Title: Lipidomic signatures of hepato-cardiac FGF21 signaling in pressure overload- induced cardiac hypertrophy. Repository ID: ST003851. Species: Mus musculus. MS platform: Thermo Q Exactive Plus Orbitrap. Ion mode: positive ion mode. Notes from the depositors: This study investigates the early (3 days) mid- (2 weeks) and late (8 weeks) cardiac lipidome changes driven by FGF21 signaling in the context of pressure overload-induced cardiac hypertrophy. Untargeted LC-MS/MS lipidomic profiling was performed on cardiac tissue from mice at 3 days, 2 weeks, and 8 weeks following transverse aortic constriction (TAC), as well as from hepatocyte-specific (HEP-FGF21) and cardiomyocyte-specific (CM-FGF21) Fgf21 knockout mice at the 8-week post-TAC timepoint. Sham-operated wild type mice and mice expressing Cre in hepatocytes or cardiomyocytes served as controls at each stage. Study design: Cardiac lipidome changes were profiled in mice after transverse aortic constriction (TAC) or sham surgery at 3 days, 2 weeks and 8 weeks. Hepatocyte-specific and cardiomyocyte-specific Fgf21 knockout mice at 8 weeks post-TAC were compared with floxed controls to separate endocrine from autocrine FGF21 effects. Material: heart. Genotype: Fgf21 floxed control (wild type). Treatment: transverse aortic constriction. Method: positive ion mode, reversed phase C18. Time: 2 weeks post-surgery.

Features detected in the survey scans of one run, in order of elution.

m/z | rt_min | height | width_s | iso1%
172.1885 | 9.26 | 1.2e5 | 17 | -
185.9831 | 9.26 | 1.2e5 | 11 | -
211.1325 | 9.26 | 8.5e4 | 11 | -
758.5706 | 9.30 | 1.9e6 | 67 | 50
167.1540 | 9.30 | 1.4e6 | 20 | -
832.5630 | 9.30 | 2.5e5 | 9 | 71
772.6124 | 9.30 | 2.5e5 | 13 | -
586.5223 | 9.30 | 2.3e5 | 7 | -
208.1329 | 9.30 | 8.7e4 | 6 | -
169.1696 | 9.33 | 1.0e6 | 19 | -
858.5962 | 9.33 | 9.0e5 | 10 | 52
832.5822 | 9.33 | 8.1e5 | 14 | 47
658.5402 | 9.33 | 7.9e5 | 11 | 42
821.5877 | 9.33 | 6.7e5 | 8 | -
564.5343 | 9.33 | 6.1e5 | 10 | 46
546.5239 | 9.33 | 4.0e5 | 10 | 33
795.5937 | 9.33 | 2.8e5 | 10 | -
862.6106 | 9.33 | 2.8e5 | 16 | 65
840.5721 | 9.33 | 2.1e5 | 10 | -
528.4099 | 9.33 | 1.6e5 | 17 | -
854.6356 | 9.33 | 1.5e5 | 8 | -
551.5025 | 9.33 | 1.0e5 | 9 | -
486.3545 | 9.33 | 9.4e4 | 10 | -
329.0043 | 9.33 | 7.9e4 | 15 | -
402.2841 | 9.33 | 7.8e4 | 9 | -
182.1649 | 9.33 | 7.6e4 | 11 | -
224.1276 | 9.35 | 1.2e6 | 21 | -
745.6217 | 9.35 | 1.2e6 | 14 | 48
849.6007 | 9.35 | 4.5e5 | 9 | -
782.6066 | 9.35 | 3.2e5 | 11 | 59
195.1223 | 9.35 | 1.7e5 | 10 | -
772.5257 | 9.35 | 1.4e5 | 8 | -
270.3149 | 9.35 | 1.0e5 | 7 | -
570.4570 | 9.35 | 9.2e4 | 11 | -
152.0703 | 9.35 | 9.1e4 | 11 | -
153.0907 | 9.35 | 9.0e4 | 5 | -
424.3624 | 9.35 | 8.8e4 | 13 | -
756.5910 | 9.37 | 7.4e5 | 13 | 44
796.6200 | 9.37 | 2.8e5 | 10 | -
629.1165 | 9.37 | 1.6e5 | 6 | -
856.5801 | 9.37 | 1.5e5 | 6 | -
846.6572 | 9.37 | 1.3e5 | 4 | -
609.5271 | 9.37 | 1.0e5 | 6 | -
764.5589 | 9.39 | 1.1e6 | 10 | 47
728.5600 | 9.39 | 6.6e5 | 13 | 44
729.6062 | 9.39 | 1.1e5 | 4 | -
274.1642 | 9.39 | 9.8e4 | 10 | -
1479.1153 | 9.39 | 8.7e4 | 3 | -
789.5910 | 9.40 | 1.3e6 | 7 | -
831.5720 | 9.40 | 1.3e5 | 11 | -
866.5893 | 9.40 | 9.7e4 | 5 | -
512.4151 | 9.40 | 8.7e4 | 6 | -
608.5246 | 9.41 | 2.0e5 | 8 | -
302.3047 | 9.41 | 9.0e4 | 9 | -
199.6144 | 9.41 | 8.8e4 | 9 | -
156.1380 | 9.41 | 8.7e4 | 14 | -
432.2797 | 9.43 | 8.6e4 | 27 | -
660.4900 | 9.43 | 8.3e4 | 17 | -
372.2221 | 9.43 | 8.2e4 | 23 | -
196.7732 | 9.44 | 6.7e5 | 4 | -
578.5223 | 9.44 | 1.3e5 | 16 | -
614.1071 | 9.44 | 1.1e5 | 11 | -
242.2584 | 9.44 | 8.3e4 | 8 | -
757.5546 | 9.46 | 4.4e5 | 12 | -
687.5752 | 9.46 | 2.9e5 | 18 | -
808.6197 | 9.46 | 2.8e5 | 17 | 54
816.5737 | 9.46 | 2.3e5 | 17 | -
1201.8785 | 9.46 | 2.0e5 | 11 | -
743.5404 | 9.46 | 1.9e5 | 13 | -
242.2836 | 9.46 | 1.5e5 | 20 | -
1478.1089 | 9.46 | 1.3e5 | 13 | -
328.1957 | 9.46 | 1.2e5 | 21 | -
780.5551 | 9.48 | 1.1e6 | 15 | 43
196.7739 | 9.48 | 9.5e5 | 8 | -
786.3442 | 9.48 | 2.8e5 | 5 | 80
802.5703 | 9.48 | 2.5e5 | 13 | -
785.6023 | 9.48 | 2.1e5 | 9 | -
825.5571 | 9.48 | 2.0e5 | 18 | -
798.0912 | 9.48 | 2.0e5 | 15 | -
815.5582 | 9.48 | 1.9e5 | 18 | -
856.6838 | 9.48 | 1.8e5 | 9 | -
1190.8854 | 9.48 | 1.8e5 | 12 | -
226.1198 | 9.48 | 1.3e5 | 17 | -
197.0246 | 9.48 | 1.2e5 | 10 | -
196.5224 | 9.48 | 1.0e5 | 10 | -
809.5834 | 9.51 | 2.1e6 | 17 | -
196.7712 | 9.51 | 4.0e5 | 13 | -
787.3164 | 9.51 | 3.5e5 | 12 | -
185.0763 | 9.51 | 3.0e5 | 12 | -
195.1222 | 9.51 | 1.3e5 | 8 | -
195.1852 | 9.51 | 8.2e4 | 11 | -
577.5183 | 9.53 | 3.6e5 | 15 | -
785.8688 | 9.53 | 3.0e5 | 13 | -
607.3764 | 9.53 | 2.2e5 | 5 | -
607.3905 | 9.53 | 1.8e5 | 11 | -
196.1328 | 9.53 | 1.1e5 | 30 | -
844.6215 | 9.55 | 3.2e5 | 13 | -
756.5551 | 9.55 | 2.7e5 | 15 | -
1449.0441 | 9.55 | 2.0e5 | 8 | 103
688.5257 | 9.55 | 1.6e5 | 12 | -
1207.8563 | 9.55 | 1.2e5 | 10 | 177
238.2272 | 9.55 | 1.0e5 | 10 | -
169.1696 | 9.57 | 1.1e6 | 22 | -
684.5564 | 9.57 | 1.0e6 | 10 | 52
721.5054 | 9.57 | 9.6e5 | 9 | -
1342.9248 | 9.57 | 9.4e5 | 7 | 84
824.5555 | 9.57 | 3.6e5 | 20 | -
1370.9556 | 9.57 | 2.2e5 | 6 | 99
228.2317 | 9.57 | 2.2e5 | 30 | -
195.1222 | 9.57 | 1.8e5 | 6 | -
233.0355 | 9.57 | 1.1e5 | 7 | -
167.1540 | 9.59 | 1.4e6 | 16 | -
844.6526 | 9.59 | 1.0e6 | 25 | -
707.4913 | 9.59 | 9.0e5 | 10 | -
778.5548 | 9.59 | 8.6e5 | 9 | 57
796.5811 | 9.59 | 6.9e5 | 13 | -
694.4946 | 9.59 | 3.7e5 | 11 | 42
327.0772 | 9.59 | 3.2e5 | 11 | -
685.4345 | 9.59 | 2.5e5 | 10 | 56
783.5793 | 9.59 | 2.2e5 | 6 | -
836.5438 | 9.59 | 2.0e5 | 13 | -
740.5210 | 9.59 | 1.7e5 | 16 | -
780.5720 | 9.59 | 1.7e5 | 7 | -
796.5636 | 9.59 | 1.5e5 | 5 | -
152.0617 | 9.59 | 1.5e5 | 7 | -
161.1070 | 9.59 | 1.4e5 | 32 | -
1202.3836 | 9.59 | 1.4e5 | 13 | -
607.3685 | 9.59 | 1.2e5 | 8 | -
526.4311 | 9.59 | 1.1e5 | 9 | -
153.0695 | 9.59 | 8.1e4 | 9 | -
180.2740 | 9.59 | 7.6e4 | 6 | -
175.1226 | 9.62 | 1.5e5 | 31 | -
482.2660 | 9.62 | 8.9e4 | 11 | -
1486.0802 | 9.65 | 3.2e5 | 11 | -
1431.9992 | 9.65 | 1.1e5 | 6 | -
224.1276 | 9.66 | 1.3e6 | 9 | -
845.6573 | 9.66 | 5.5e5 | 23 | -
528.4098 | 9.69 | 1.4e5 | 8 | -
564.5347 | 9.69 | 1.3e5 | 7 | -
204.1804 | 9.69 | 8.0e4 | 6 | -
792.5871 | 9.71 | 4.7e5 | 20 | -
1487.0839 | 9.71 | 3.6e5 | 9 | -
742.5745 | 9.71 | 2.1e5 | 19 | -
732.6093 | 9.71 | 1.6e5 | 18 | -
408.3678 | 9.71 | 8.8e4 | 6 | -
785.5871 | 9.73 | 3.6e5 | 17 | -
798.5972 | 9.73 | 3.3e5 | 16 | -
871.5991 | 9.73 | 1.8e5 | 9 | -
195.1223 | 9.73 | 1.8e5 | 15 | -
211.1325 | 9.73 | 9.5e4 | 7 | -
402.2846 | 9.73 | 7.9e4 | 6 | -
851.6065 | 9.75 | 4.9e5 | 14 | -
783.6345 | 9.75 | 2.5e5 | 14 | -
869.6526 | 9.75 | 2.4e5 | 16 | -
638.6081 | 9.75 | 2.3e5 | 10 | -
163.0751 | 9.75 | 2.2e5 | 235 | -
628.7822 | 9.75 | 2.0e5 | 20 | 93
841.6411 | 9.75 | 1.9e5 | 13 | -
884.6918 | 9.75 | 1.8e5 | 9 | -
759.6371 | 9.75 | 1.5e5 | 10 | -
844.6357 | 9.75 | 1.5e5 | 22 | -
194.3713 | 9.75 | 1.5e5 | 14 | -
452.3935 | 9.75 | 1.2e5 | 13 | -
531.8995 | 9.75 | 1.1e5 | 11 | -
194.4994 | 9.75 | 8.9e4 | 11 | -
764.5606 | 9.77 | 1.7e6 | 11 | 46
771.5444 | 9.77 | 1.6e6 | 7 | 16
537.5348 | 9.77 | 6.5e5 | 80 | 35
906.6691 | 9.77 | 5.5e5 | 19 | 51
776.6163 | 9.77 | 4.5e5 | 10 | -
627.4930 | 9.77 | 2.6e5 | 6 | 63
767.8553 | 9.77 | 2.3e5 | 7 | -
194.4948 | 9.77 | 1.0e5 | 13 | -
790.5345 | 9.78 | 1.5e6 | 25 | -
835.5868 | 9.78 | 8.6e5 | 16 | -
783.5713 | 9.78 | 7.6e5 | 17 | -
874.6315 | 9.78 | 5.7e5 | 11 | 36
771.6182 | 9.78 | 5.2e5 | 7 | 54
855.6383 | 9.78 | 4.2e5 | 10 | 50
750.5435 | 9.78 | 3.7e5 | 12 | 43
714.5433 | 9.78 | 3.5e5 | 12 | 43
194.3738 | 9.78 | 2.4e5 | 13 | -
341.3042 | 9.78 | 2.1e5 | 17 | -
631.5657 | 9.78 | 2.0e5 | 8 | 50
194.4968 | 9.78 | 1.5e5 | 13 | -
194.5009 | 9.78 | 1.3e5 | 8 | -
170.0961 | 9.78 | 1.0e5 | 23 | -
258.2785 | 9.78 | 9.1e4 | 19 | -
181.1220 | 9.78 | 7.8e4 | 27 | -
869.6727 | 9.81 | 1.8e6 | 14 | 48
784.5840 | 9.81 | 6.9e5 | 19 | -
192.2623 | 9.81 | 3.5e5 | 9 | -
769.2506 | 9.81 | 2.3e5 | 6 | -
883.6877 | 9.81 | 2.2e5 | 14 | -
799.6015 | 9.81 | 1.7e5 | 8 | -
192.2598 | 9.81 | 1.6e5 | 9 | -
201.7730 | 9.81 | 1.3e5 | 9 | -
756.5538 | 9.81 | 1.3e5 | 22 | -
870.6564 | 9.81 | 1.1e5 | 9 | -
831.5729 | 9.83 | 2.1e5 | 17 | -
826.6048 | 9.83 | 1.9e5 | 8 | -
180.1380 | 9.83 | 1.2e5 | 18 | -
390.2843 | 9.83 | 8.7e4 | 19 | -
227.2113 | 9.83 | 7.6e4 | 36 | -
1486.1200 | 9.84 | 5.0e5 | 11 | 115
758.6064 | 9.84 | 5.0e5 | 17 | 50
627.5070 | 9.84 | 4.0e5 | 10 | -
1283.8175 | 9.84 | 1.1e5 | 9 | -
330.3358 | 9.84 | 9.4e4 | 26 | -
153.0907 | 9.84 | 8.5e4 | 35 | -
834.5837 | 9.87 | 1.5e6 | 21 | -
791.5377 | 9.87 | 6.5e5 | 27 | -
777.6453 | 9.87 | 6.4e5 | 11 | 54
668.6187 | 9.87 | 2.1e5 | 12 | -
653.5261 | 9.87 | 1.2e5 | 12 | -
358.3673 | 9.87 | 1.0e5 | 103 | -
653.5503 | 9.90 | 4.4e5 | 10 | 55
540.5345 | 9.90 | 3.6e5 | 12 | 39
793.5907 | 9.90 | 2.9e5 | 22 | -
175.1227 | 9.90 | 1.4e5 | 265 | -
846.6583 | 9.90 | 9.8e4 | 15 | -
242.2586 | 9.90 | 9.3e4 | 219 | -
881.6721 | 9.92 | 2.8e5 | 11 | 58
608.5245 | 9.92 | 2.3e5 | 11 | 49
895.6895 | 9.92 | 2.0e5 | 9 | 69
629.1179 | 9.92 | 1.4e5 | 7 | -
238.2273 | 9.92 | 8.0e4 | 193 | -
617.5136 | 9.95 | 5.0e5 | 9 | 40
822.5993 | 9.95 | 4.1e5 | 9 | 61
337.2730 | 9.95 | 3.5e5 | 11 | -
599.5032 | 9.95 | 1.3e5 | 10 | -
222.1121 | 9.95 | 1.1e5 | 21 | -
704.5155 | 9.95 | 9.0e4 | 24 | -
474.2842 | 9.95 | 8.7e4 | 23 | -
318.3147 | 9.95 | 7.6e4 | 46 | -
269.2104 | 9.95 | 7.5e4 | 23 | -
366.2479 | 9.95 | 7.5e4 | 15 | -
224.1277 | 9.97 | 1.5e6 | 29 | -
816.5508 | 9.97 | 5.2e5 | 11 | 52
662.5715 | 9.97 | 5.1e5 | 10 | 50
639.4957 | 9.97 | 4.6e5 | 7 | 46
676.5871 | 9.97 | 1.9e5 | 9 | 45
346.2217 | 9.97 | 1.2e5 | 21 | -
582.5926 | 9.97 | 1.2e5 | 17 | -
825.5607 | 9.97 | 9.5e4 | 6 | -
870.5976 | 9.99 | 4.0e5 | 14 | 48
195.1224 | 9.99 | 1.8e5 | 8 | -
655.4695 | 9.99 | 1.7e5 | 9 | 66
892.6524 | 9.99 | 1.5e5 | 30 | -
812.6590 | 9.99 | 1.4e5 | 12 | 69
857.5841 | 9.99 | 1.2e5 | 10 | -
767.6035 | 9.99 | 1.1e5 | 9 | -
358.2581 | 9.99 | 7.6e4 | 19 | -
418.2792 | 9.99 | 7.6e4 | 17 | -
808.5813 | 10.00 | 1.3e6 | 15 | -
169.1696 | 10.00 | 1.1e6 | 29 | -
839.6340 | 10.00 | 2.2e5 | 13 | 38
868.6533 | 10.00 | 1.7e5 | 18 | -
830.6371 | 10.00 | 1.6e5 | 17 | -
806.6362 | 10.00 | 1.3e5 | 10 | -
740.5568 | 10.00 | 1.2e5 | 12 | -
824.5571 | 10.00 | 1.1e5 | 12 | -
639.6593 | 10.00 | 8.5e4 | 47 | -
390.2479 | 10.00 | 8.1e4 | 19 | -
288.1799 | 10.00 | 7.6e4 | 13 | -
171.1852 | 10.03 | 1.0e6 | 59 | 14
765.5785 | 10.03 | 6.4e5 | 27 | -
164.1431 | 10.03 | 4.1e5 | 72 | -
624.6399 | 10.03 | 3.3e5 | 50 | 46
737.5473 | 10.03 | 8.6e4 | 20 | -
812.5199 | 10.03 | 8.1e4 | 10 | -
707.4915 | 10.03 | 7.5e4 | 18 | -
772.5860 | 10.04 | 1.1e6 | 12 | 47
842.6035 | 10.04 | 3.6e5 | 10 | 52
856.5810 | 10.04 | 1.8e5 | 13 | -
348.2374 | 10.04 | 9.5e4 | 19 | -
362.2529 | 10.04 | 8.8e4 | 17 | -
448.2898 | 10.04 | 8.4e4 | 14 | -
828.5507 | 10.06 | 1.8e5 | 10 | 60
814.5357 | 10.06 | 1.2e5 | 11 | 42
478.0069 | 10.06 | 1.2e5 | 10 | 68
388.2685 | 10.06 | 9.7e4 | 23 | -
1432.0055 | 10.06 | 9.2e4 | 13 | 82
596.6088 | 10.06 | 7.9e4 | 19 | -
334.2215 | 10.06 | 7.6e4 | 12 | -
716.5076 | 10.07 | 3.2e5 | 12 | 87
804.5900 | 10.07 | 2.1e5 | 20 | -
195.1224 | 10.07 | 1.6e5 | 5 | -
846.5980 | 10.07 | 7.3e4 | 8 | -
884.6126 | 10.09 | 2.4e5 | 9 | 51
920.6850 | 10.09 | 1.6e5 | 11 | 65
432.2949 | 10.09 | 8.1e4 | 19 | -
344.2424 | 10.09 | 7.6e4 | 20 | -
374.2530 | 10.09 | 7.4e4 | 15 | -
728.5597 | 10.10 | 3.4e5 | 15 | 44
638.6555 | 10.10 | 2.1e5 | 46 | -
802.6439 | 10.10 | 2.1e5 | 13 | 47
833.6576 | 10.10 | 9.8e4 | 32 | -
766.5360 | 10.12 | 9.7e5 | 11 | 44
858.5968 | 10.12 | 6.5e5 | 12 | 56
846.6360 | 10.12 | 4.9e5 | 20 | 61
858.5766 | 10.12 | 8.8e4 | 13 | 50
378.2479 | 10.12 | 7.7e4 | 21 | -
874.5713 | 10.15 | 1.2e5 | 10 | -
195.1377 | 10.15 | 7.9e4 | 35 | -
728.5956 | 10.15 | 7.5e4 | 17 | -
714.5434 | 10.18 | 8.9e5 | 12 | 50
894.6685 | 10.18 | 7.4e5 | 18 | 66
888.6462 | 10.18 | 2.3e5 | 16 | -
880.6518 | 10.18 | 1.4e5 | 17 | -
515.5378 | 10.18 | 9.5e4 | 7 | -
797.6519 | 10.22 | 1.2e6 | 13 | 46
845.6722 | 10.22 | 6.1e5 | 11 | 39
831.6581 | 10.22 | 4.8e5 | 14 | 44
1464.1327 | 10.22 | 2.2e5 | 9 | 93
150.1275 | 10.22 | 2.2e5 | 238 | -
894.6461 | 10.22 | 1.6e5 | 13 | -
831.6405 | 10.22 | 1.5e5 | 11 | -
604.5091 | 10.22 | 1.4e5 | 14 | -
818.6362 | 10.22 | 1.3e5 | 25 | -
267.1585 | 10.22 | 9.8e4 | 41 | -
482.2660 | 10.22 | 8.3e4 | 25 | -
399.3463 | 10.22 | 8.3e4 | 30 | -
151.0962 | 10.22 | 8.1e4 | 10 | -
227.2001 | 10.22 | 7.5e4 | 18 | -
790.5741 | 10.25 | 4.0e5 | 25 | -
657.7837 | 10.25 | 2.3e5 | 21 | -
759.5354 | 10.25 | 1.1e5 | 15 | -
605.5145 | 10.25 | 1.1e5 | 12 | -
629.5505 | 10.25 | 8.5e4 | 9 | -
235.1687 | 10.25 | 8.4e4 | 16 | -
526.2922 | 10.27 | 1.1e6 | 14 | -
198.5690 | 10.27 | 1.4e5 | 8 | -
986.1709 | 10.27 | 1.3e5 | 17 | -
386.2763 | 10.27 | 1.2e5 | 14 | -
603.5168 | 10.27 | 1.2e5 | 10 | -
889.6504 | 10.27 | 1.2e5 | 14 | -
190.0749 | 10.27 | 1.2e5 | 6 | -
870.6472 | 10.27 | 1.1e5 | 15 | -
606.4202 | 10.27 | 1.1e5 | 15 | -
193.1221 | 10.27 | 1.0e5 | 98 | -
776.7985 | 10.27 | 9.3e4 | 8 | -
201.4356 | 10.27 | 8.8e4 | 8 | -
180.1016 | 10.27 | 8.0e4 | 24 | -
635.5394 | 10.30 | 1.7e6 | 13 | 44
508.2815 | 10.30 | 1.3e6 | 10 | 24
877.6781 | 10.30 | 1.1e6 | 14 | 58
1496.1407 | 10.30 | 3.7e5 | 11 | 74
767.5791 | 10.30 | 1.9e5 | 9 | -
194.2635 | 10.30 | 1.9e5 | 10 | -
727.5463 | 10.30 | 1.2e5 | 7 | -
194.2609 | 10.30 | 1.1e5 | 10 | -
170.1172 | 10.30 | 1.1e5 | 12 | -
775.8445 | 10.30 | 1.0e5 | 7 | -
638.5715 | 10.30 | 7.9e4 | 22 | -
863.6617 | 10.32 | 1.7e6 | 11 | 59
870.6684 | 10.32 | 5.5e5 | 26 | 49
657.4496 | 10.32 | 2.1e5 | 8 | -
658.1183 | 10.32 | 2.0e5 | 4 | -
758.5458 | 10.32 | 2.0e5 | 7 | 65
606.6704 | 10.32 | 1.8e5 | 9 | -
891.6942 | 10.32 | 1.7e5 | 12 | -
777.2615 | 10.32 | 1.1e5 | 10 | -
849.6470 | 10.32 | 8.9e4 | 8 | -
181.1220 | 10.32 | 8.9e4 | 96 | -
224.1277 | 10.33 | 1.6e6 | 162 | -
552.5346 | 10.33 | 9.5e5 | 9 | 36
534.5240 | 10.33 | 6.8e5 | 8 | 38
829.6778 | 10.33 | 4.9e5 | 9 | 47
385.2728 | 10.33 | 4.1e5 | 12 | -
392.2917 | 10.33 | 3.9e5 | 12 | 31
527.2957 | 10.33 | 3.7e5 | 13 | 17
502.3155 | 10.33 | 1.7e5 | 80 | 42
877.6561 | 10.33 | 1.6e5 | 14 | 71
372.2221 | 10.33 | 9.7e4 | 117 | -
219.1376 | 10.33 | 8.4e4 | 21 | -
639.6400 | 10.33 | 8.2e4 | 6 | -
796.6102 | 10.34 | 1.0e6 | 12 | -
822.6343 | 10.34 | 6.3e5 | 6 | 52
814.5140 | 10.34 | 3.0e5 | 7 | -
791.5768 | 10.34 | 2.3e5 | 21 | -
764.6166 | 10.34 | 1.6e5 | 13 | -
985.6692 | 10.34 | 1.5e5 | 14 | 96
493.5886 | 10.34 | 1.4e5 | 5 | -
856.6522 | 10.34 | 1.1e5 | 19 | -
251.1636 | 10.36 | 7.9e4 | 8 | -
770.6071 | 10.38 | 2.0e6 | 16 | 43
798.5404 | 10.38 | 1.5e6 | 30 | 51
685.5599 | 10.39 | 1.3e5 | 12 | -
724.6026 | 10.39 | 1.1e5 | 15 | -
815.5166 | 10.39 | 1.1e5 | 8 | -
502.3734 | 10.39 | 8.2e4 | 82 | -
540.5346 | 10.41 | 1.5e5 | 11 | -
872.6737 | 10.41 | 9.3e4 | 9 | -
508.8968 | 10.41 | 8.8e4 | 15 | -
772.5863 | 10.42 | 1.7e5 | 12 | 53
1087.7374 | 10.44 | 3.8e5 | 10 | 67
784.5850 | 10.44 | 3.1e5 | 18 | -
893.6741 | 10.44 | 2.1e5 | 10 | -
665.5507 | 10.44 | 2.0e5 | 10 | 51
